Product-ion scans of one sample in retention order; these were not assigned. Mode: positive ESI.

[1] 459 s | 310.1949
168.0570 | 100.0
177.0619 | 92.0
140.0434 | 66.9
223.0524 | 56.6
279.0786 | 44.7
131.0391 | 43.7
149.0141 | 29.5
131.0031 | 28.1
205.0412 | 26.0
191.0247 | 21.1
112.0317 | 20.0
310.1967 | 19.6
159.0517 | 17.2
167.0247 | 15.9
112.9933 | 12.8
237.0665 | 9.3
95.0879 | 9.2
189.0466 | 8.7
181.0390 | 6.9
163.0313 | 6.8
187.0290 | 6.5
261.0721 | 5.4

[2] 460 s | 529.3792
529.3795 | 100.0
527.3632 | 7.9
273.1765 | 2.5
140.0441 | 2.4
133.0882 | 2.1
89.0622 | 1.8
279.0780 | 1.5
526.3613 | 1.1
149.0493 | 1.0
177.1154 | 0.9
245.1024 | 0.7
274.1819 | 0.6
526.8632 | 0.5
327.2063 | 0.5

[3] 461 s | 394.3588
89.0622 | 100.0
133.0883 | 80.7
195.1245 | 65.4
177.1145 | 32.6
151.0990 | 16.4
85.1045 | 14.2
377.3302 | 11.0
196.1292 | 8.8
71.0881 | 8.4
107.0717 | 7.9
90.0629 | 4.7

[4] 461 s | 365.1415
365.1394 | 100.0
335.1931 | 13.9
362.7364 | 5.7
243.1013 | 4.2

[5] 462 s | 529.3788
529.3794 | 100.0
527.3632 | 4.8
273.1761 | 2.2
140.0441 | 1.4
133.0880 | 1.2
245.1038 | 1.1
149.0479 | 1.0
89.0614 | 0.9
279.0799 | 0.7
526.3638 | 0.6
526.8678 | 0.5

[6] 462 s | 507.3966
341.3097 | 100.0
342.3133 | 26.3
109.1026 | 15.4
95.0871 | 14.7
131.0726 | 12.9
415.3488 | 10.3
149.0832 | 10.3
123.1187 | 9.4
75.0463 | 6.9
249.2628 | 6.7
137.1356 | 5.4
339.2948 | 4.8
81.0721 | 4.7
97.1028 | 4.7

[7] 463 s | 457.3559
457.3568 | 100.0
455.3394 | 12.9
454.3283 | 6.2
389.1754 | 1.2
399.3153 | 1.1
207.0631 | 0.8
111.1188 | 0.7
149.0640 | 0.7
141.0201 | 0.6
259.0385 | 0.6
161.1337 | 0.6
189.1666 | 0.6
437.3490 | 0.6
207.1666 | 0.5
89.0626 | 0.5

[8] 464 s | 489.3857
487.3676 | 100.0
341.3102 | 17.1
131.0724 | 11.2
149.0830 | 7.1
95.0875 | 5.1
109.1032 | 4.8

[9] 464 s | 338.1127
338.1131 | 100.0
95.0872 | 35.2
159.0527 | 30.6
196.0702 | 28.6
109.1040 | 25.1
205.0788 | 22.3
97.1035 | 17.6
223.0532 | 17.4

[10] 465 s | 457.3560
457.3558 | 100.0
455.3406 | 12.1
454.3325 | 5.1
178.9771 | 1.4
389.1714 | 0.8
399.3147 | 0.8
214.9544 | 0.8
179.0724 | 0.7
189.1660 | 0.7
196.9884 | 0.6
455.2340 | 0.6
273.1755 | 0.6
385.2590 | 0.5
135.0461 | 0.5
107.0911 | 0.5

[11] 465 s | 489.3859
487.3678 | 100.0
341.3104 | 11.5
131.0722 | 7.3
149.0830 | 5.0
95.0875 | 4.8
109.1034 | 4.6

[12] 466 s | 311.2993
149.0617 | 100.0
105.0340 | 43.7
177.0636 | 17.0
121.1042 | 15.9
83.0874 | 14.1
93.0718 | 12.4
135.1174 | 12.2
107.0883 | 11.3
168.0563 | 9.6
95.0882 | 9.4
97.1041 | 8.9
109.1049 | 8.1
97.0644 | 8.0
131.0398 | 7.4
149.1392 | 7.4
279.0793 | 6.7
111.0819 | 6.2
309.1399 | 5.2
81.0706 | 5.1

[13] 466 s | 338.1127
338.1118 | 100.0
205.0736 | 70.0
98.9773 | 46.0
109.1015 | 38.7
149.0153 | 30.9
223.0518 | 28.6
95.0868 | 26.0
205.0462 | 25.1
279.0783 | 25.1
137.1352 | 24.0
81.0703 | 22.5
247.2480 | 22.3

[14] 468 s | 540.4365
340.3261 | 100.0
540.4356 | 31.6
283.2673 | 30.5
341.3296 | 25.7
123.1190 | 18.9
102.0930 | 10.5
366.3414 | 6.3
284.2709 | 6.2
133.0885 | 6.1

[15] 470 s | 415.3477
413.3289 | 100.0
109.1028 | 14.4
95.0871 | 13.6
81.0710 | 6.5
123.1196 | 6.2
97.1036 | 4.7

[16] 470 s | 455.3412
455.3409 | 100.0
453.3250 | 64.8
205.1603 | 10.7
233.1574 | 5.6
229.1632 | 5.0
435.3344 | 4.5
452.2783 | 3.3

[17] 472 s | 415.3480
413.3281 | 100.0
95.0878 | 16.2
109.1029 | 14.1
81.0724 | 9.4
75.0466 | 7.4
123.1191 | 6.4
83.0871 | 5.0

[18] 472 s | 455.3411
455.3411 | 100.0
453.3249 | 54.2
452.2766 | 8.1
233.1565 | 5.0
229.1601 | 3.2
205.1633 | 2.6
223.0529 | 2.3

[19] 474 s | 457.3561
457.3559 | 100.0
455.3409 | 54.2
454.3275 | 3.2

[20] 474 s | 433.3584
341.3094 | 100.0
339.2943 | 31.3
95.0876 | 25.7
109.1033 | 22.7
342.3146 | 17.6
123.1177 | 14.3
151.1503 | 10.2
97.1031 | 10.0
247.2446 | 8.8
340.2971 | 8.6
137.1349 | 8.2
111.1181 | 8.0
165.1673 | 6.9
121.1040 | 6.6
135.1193 | 6.6
81.0716 | 6.6
249.2614 | 6.1
85.1027 | 5.2
179.1826 | 4.3
75.0467 | 4.1

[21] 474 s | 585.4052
585.4057 | 100.0
583.3890 | 21.6
133.0865 | 1.5
177.1143 | 1.4
89.0614 | 1.4
273.1749 | 1.2
279.0807 | 1.1
529.3763 | 1.0

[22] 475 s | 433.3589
341.3096 | 100.0
109.1028 | 28.3
339.2939 | 26.1
95.0876 | 21.8
342.3136 | 21.1
123.1185 | 13.1
81.0724 | 11.4
97.1031 | 10.1
137.1334 | 9.1
340.2972 | 6.9
83.0874 | 6.6
165.1667 | 5.9
111.1190 | 5.8
249.2615 | 5.2
85.1024 | 5.0
151.1503 | 5.0
75.0465 | 4.9
247.2464 | 4.8
131.0717 | 4.5
179.1823 | 4.3
135.1198 | 4.0

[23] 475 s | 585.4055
585.4053 | 100.0
583.3896 | 20.2
133.0875 | 1.7
89.0620 | 1.3
223.0506 | 1.0

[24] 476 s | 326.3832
326.3833 | 100.0
186.2242 | 18.6
184.2087 | 2.4
177.0641 | 1.6
121.1030 | 1.4
187.2283 | 1.3

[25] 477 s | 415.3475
413.3293 | 100.0
95.0871 | 22.3
109.1027 | 21.4
81.0725 | 8.7
123.1192 | 7.9
97.1024 | 7.3
83.0876 | 7.0
137.1335 | 5.9
131.0714 | 5.5
341.3087 | 5.4
75.0472 | 5.2
249.2625 | 5.2
151.1517 | 4.3

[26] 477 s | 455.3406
455.3407 | 100.0
453.3244 | 11.8
223.0535 | 1.5
421.3485 | 1.3
439.3607 | 1.3
452.8362 | 0.9
131.0045 | 0.9
205.0407 | 0.9
121.0351 | 0.9
245.2313 | 0.7
81.0718 | 0.7
409.3560 | 0.6
452.3334 | 0.5
149.0132 | 0.5

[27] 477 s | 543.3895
543.3941 | 100.0
541.3784 | 23.8
117.0941 | 7.1
131.0715 | 6.7
133.0873 | 6.6
389.2543 | 6.5
447.2966 | 5.0
175.1361 | 4.8
149.0813 | 4.4
75.0469 | 4.3
87.0464 | 3.8
109.1026 | 3.6
129.0579 | 3.5
505.3497 | 3.5
89.0612 | 3.4
541.3290 | 3.1
327.2047 | 2.9
313.2054 | 2.6
503.3279 | 2.5
233.1793 | 2.4
115.0750 | 2.3
390.2584 | 2.2

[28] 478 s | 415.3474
413.3297 | 100.0
109.1027 | 36.4
95.0873 | 21.8
81.0722 | 15.0
97.1027 | 12.6
123.1183 | 12.5
75.0457 | 10.6
341.3094 | 9.1
137.1341 | 8.2
83.0850 | 7.4
131.0714 | 7.1
249.2600 | 5.8
67.0543 | 5.4
151.1488 | 5.1

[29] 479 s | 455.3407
455.3405 | 100.0
453.3245 | 11.6
223.0511 | 1.7
452.3354 | 1.0
452.8388 | 0.8
439.3639 | 0.7
119.0879 | 0.6
95.0849 | 0.5

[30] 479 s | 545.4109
545.4084 | 100.0
543.3940 | 31.7
131.0721 | 1.8
505.3410 | 1.7
129.0557 | 1.7
542.3836 | 1.6
337.1088 | 1.6
149.0834 | 1.5
447.3039 | 1.3
389.2573 | 1.3
117.0944 | 1.3

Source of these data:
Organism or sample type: Homo sapiens
Acquired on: maXis
Preparation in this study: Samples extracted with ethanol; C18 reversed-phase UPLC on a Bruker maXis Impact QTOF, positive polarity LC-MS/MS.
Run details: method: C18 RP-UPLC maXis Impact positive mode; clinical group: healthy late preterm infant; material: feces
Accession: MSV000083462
